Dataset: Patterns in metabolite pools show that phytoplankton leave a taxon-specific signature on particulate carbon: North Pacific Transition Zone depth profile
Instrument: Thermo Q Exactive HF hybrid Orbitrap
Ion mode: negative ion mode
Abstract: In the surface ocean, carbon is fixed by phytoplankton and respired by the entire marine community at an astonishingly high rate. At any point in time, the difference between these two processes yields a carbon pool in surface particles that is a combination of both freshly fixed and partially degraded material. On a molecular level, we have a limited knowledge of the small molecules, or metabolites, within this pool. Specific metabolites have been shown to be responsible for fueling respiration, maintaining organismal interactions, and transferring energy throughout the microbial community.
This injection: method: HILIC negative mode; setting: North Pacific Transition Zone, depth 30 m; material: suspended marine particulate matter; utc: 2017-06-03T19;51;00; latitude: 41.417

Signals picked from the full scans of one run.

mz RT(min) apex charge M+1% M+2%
110.934 11.13 4.9e4 - - -
108.936 11.15 1.7e5 - - -
140.071 11.15 1.2e5 - - -
91.058 11.15 9.4e4 - - -
85.028 11.15 7.2e4 - - -
179.056 11.15 7.0e4 - - -
143.034 11.15 5.5e4 - - -
427.123 11.16 4.2e5 - - -
226.049 11.16 8.8e4 - - -
201.802 11.16 6.4e4 - - -
149.008 11.16 6.0e4 - - -
381.111 11.18 3.6e5 - - -
256.096 11.19 3.0e5 - - -
197.022 11.19 2.1e5 - - -
199.805 11.19 2.0e5 - - -
302.101 11.19 1.4e5 - - -
439.070 11.19 7.8e4 - - -
98.973 11.21 5.7e5 - - -
60.870 11.21 4.6e5 - - -
100.970 11.21 2.2e5 - - -
237.125 11.21 1.2e5 - - -
95.975 11.21 1.0e5 - - -
143.071 11.21 8.3e4 - - -
97.215 11.21 7.5e4 - - -
96.723 11.21 7.2e4 - - -
187.061 11.21 6.0e4 - - -
128.932 11.21 5.7e4 - - -
115.003 11.22 2.5e5 - - -
185.045 11.22 1.8e5 - - -
71.013 11.22 1.6e5 - - -
93.045 11.22 1.2e5 - - -
96.951 11.22 8.3e4 - - -
61.017 11.24 4.5e5 - - -
178.815 11.24 3.5e5 - - -
176.817 11.24 2.1e5 - - -
96.919 11.24 8.3e4 - - -
145.051 11.25 3.2e5 - - -
136.051 11.25 2.0e5 - - -
148.051 11.25 1.8e5 - - -
133.051 11.25 1.6e5 - - -
